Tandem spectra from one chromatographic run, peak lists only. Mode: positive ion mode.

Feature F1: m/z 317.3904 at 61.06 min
298.179; 22
273.080; 8
249.055; 90
242.023; 100

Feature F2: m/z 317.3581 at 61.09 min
270.991; 100
256.178; 45

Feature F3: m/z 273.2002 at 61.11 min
254.180; 100

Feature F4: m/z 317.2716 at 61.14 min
260.148; 49
255.242; 100

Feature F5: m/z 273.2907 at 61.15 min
258.084; 100

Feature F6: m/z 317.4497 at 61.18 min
256.304; 100

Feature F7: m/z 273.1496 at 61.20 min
214.741; 100

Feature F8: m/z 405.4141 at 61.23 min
359.992; 9
359.224; 9
359.029; 13
347.274; 9
346.274; 8
335.177; 100
321.331; 9
321.169; 57
294.117; 18
293.081; 39
279.149; 10
275.023; 11
261.054; 21
249.086; 11

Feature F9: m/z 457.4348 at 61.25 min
413.180; 12
411.255; 51
399.373; 17
389.009; 35
370.241; 13
369.356; 16
369.173; 50
326.211; 8
320.916; 17
316.181; 14
314.211; 26
313.166; 80
262.089; 16
261.109; 100

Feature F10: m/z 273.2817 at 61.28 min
228.022; 100

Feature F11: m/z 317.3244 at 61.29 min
273.149; 100
270.242; 76
219.086; 72

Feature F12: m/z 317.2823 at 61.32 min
219.023; 100

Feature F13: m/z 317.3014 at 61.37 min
271.231; 96
249.054; 100

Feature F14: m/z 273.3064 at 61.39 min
254.224; 100

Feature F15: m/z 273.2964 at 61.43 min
254.236; 100

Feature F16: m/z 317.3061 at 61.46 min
254.180; 100

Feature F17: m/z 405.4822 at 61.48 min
369.242; 27
360.288; 22
359.124; 21
335.340; 15
335.198; 100
329.272; 8
321.135; 21
319.148; 23
314.117; 19
293.131; 72
292.805; 22
291.180; 8
262.211; 12
217.086; 12

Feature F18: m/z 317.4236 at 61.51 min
271.086; 100
249.867; 22
245.083; 13
205.117; 83

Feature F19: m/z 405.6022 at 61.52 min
387.302; 16
387.072; 17
377.336; 32
363.150; 15
360.210; 14
336.201; 31
335.166; 32
326.336; 26
322.211; 44
295.086; 18
293.085; 100
277.149; 16
275.148; 26
269.089; 19

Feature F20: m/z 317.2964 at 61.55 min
271.023; 65
217.054; 100

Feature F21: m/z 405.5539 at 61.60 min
387.318; 37
367.304; 24
360.241; 29
359.037; 73
347.335; 10
336.286; 20
335.319; 18
335.175; 100
321.154; 35
295.188; 87
293.341; 15
293.167; 79
277.208; 7
268.874; 30

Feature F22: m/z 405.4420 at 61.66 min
387.404; 9
377.117; 7
374.023; 8
359.136; 54
336.160; 7
335.228; 29
320.932; 10
294.206; 35
293.165; 100
278.241; 7
277.060; 22
269.273; 6
268.773; 8
257.086; 9

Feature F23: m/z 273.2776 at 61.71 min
255.211; 100

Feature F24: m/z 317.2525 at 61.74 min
272.018; 100

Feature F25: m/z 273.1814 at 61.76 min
243.085; 67
203.960; 100

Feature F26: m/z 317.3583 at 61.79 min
290.086; 63
271.210; 52
261.180; 29
255.083; 33
204.117; 100

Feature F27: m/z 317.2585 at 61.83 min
226.211; 100

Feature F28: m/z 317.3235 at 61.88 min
256.273; 100
249.861; 12

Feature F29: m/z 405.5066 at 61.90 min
386.273; 15
360.274; 23
359.117; 20
336.968; 33
336.204; 26
335.168; 100
321.234; 9
320.933; 10
303.179; 24
293.177; 80
228.117; 10

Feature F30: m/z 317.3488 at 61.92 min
299.992; 100
275.179; 27

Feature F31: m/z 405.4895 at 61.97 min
359.182; 33
345.148; 7
337.867; 16
335.186; 100
321.035; 27
305.242; 11
294.242; 16
293.146; 81
291.085; 7
278.243; 12
277.225; 14
200.898; 6

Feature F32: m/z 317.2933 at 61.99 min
305.649; 97
261.105; 100
255.334; 17
253.242; 46

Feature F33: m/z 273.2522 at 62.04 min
254.242; 100

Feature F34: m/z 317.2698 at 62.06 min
289.117; 100
227.116; 20

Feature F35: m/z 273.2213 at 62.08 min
227.022; 100

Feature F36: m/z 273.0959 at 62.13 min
203.992; 100

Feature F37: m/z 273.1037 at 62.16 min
256.148; 100

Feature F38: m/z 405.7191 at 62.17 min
390.023; 6
360.312; 26
359.104; 40
336.218; 17
335.190; 100
321.093; 13
320.242; 8
307.117; 6
300.242; 5
294.152; 19
293.226; 74
278.179; 12
268.860; 6
213.086; 8

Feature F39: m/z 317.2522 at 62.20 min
257.054; 26
239.149; 100
211.083; 16

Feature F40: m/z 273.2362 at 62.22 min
254.086; 100

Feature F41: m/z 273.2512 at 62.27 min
254.071; 100

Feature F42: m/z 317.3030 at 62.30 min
259.023; 100
227.273; 73

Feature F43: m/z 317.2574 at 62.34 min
261.117; 100

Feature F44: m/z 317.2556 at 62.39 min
270.992; 100
215.178; 17
211.179; 48

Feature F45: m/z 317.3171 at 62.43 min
300.058; 100

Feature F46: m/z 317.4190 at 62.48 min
261.095; 100
255.179; 37

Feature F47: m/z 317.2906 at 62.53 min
273.958; 37
261.141; 15
255.148; 100
248.960; 67

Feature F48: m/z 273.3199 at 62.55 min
254.148; 100

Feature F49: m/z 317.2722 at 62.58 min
298.380; 34
298.148; 75
233.148; 100

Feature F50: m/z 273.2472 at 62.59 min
254.406; 83
217.148; 100

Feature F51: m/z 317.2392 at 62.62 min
299.086; 100
261.117; 52
258.177; 22
227.271; 39

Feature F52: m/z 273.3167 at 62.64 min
254.242; 100

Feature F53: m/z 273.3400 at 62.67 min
254.302; 100

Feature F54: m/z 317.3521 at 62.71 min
299.893; 6
273.242; 100

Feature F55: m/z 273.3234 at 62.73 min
256.299; 8
215.148; 100
205.017; 4

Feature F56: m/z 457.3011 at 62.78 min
439.212; 11
421.243; 15
420.961; 15
411.188; 29
389.103; 30
373.144; 14
372.157; 23
369.230; 27
351.117; 11
343.212; 36
314.157; 12
313.104; 100
281.892; 11
261.125; 74

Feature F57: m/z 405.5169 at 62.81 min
390.086; 15
359.211; 7
336.339; 9
335.240; 100
331.242; 9
321.171; 28
319.711; 8
295.193; 6
293.240; 7
293.104; 41
292.056; 19
284.273; 7
277.100; 18
268.898; 10

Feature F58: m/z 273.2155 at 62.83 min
256.333; 22
254.153; 100
240.148; 67

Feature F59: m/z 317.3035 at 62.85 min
262.085; 66
215.023; 100

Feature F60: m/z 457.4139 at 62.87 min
442.149; 13
411.321; 21
400.205; 14
372.210; 11
371.194; 12
370.197; 10
369.384; 12
369.154; 43
320.952; 13
314.195; 17
313.155; 100
303.774; 9
261.131; 80
245.117; 10

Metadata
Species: Salinispora
Instrument: amaZon X
Preparation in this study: Crude extracts of Salinispora cultures analysed by LC-MS/MS in positive mode on an amaZon X ion-trap instrument.
Run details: material: crude extract of culture; method: positive mode, amaZon X ion trap
Dataset: Salinispora species from Brazil
Keywords: Salinispora, saliniketal
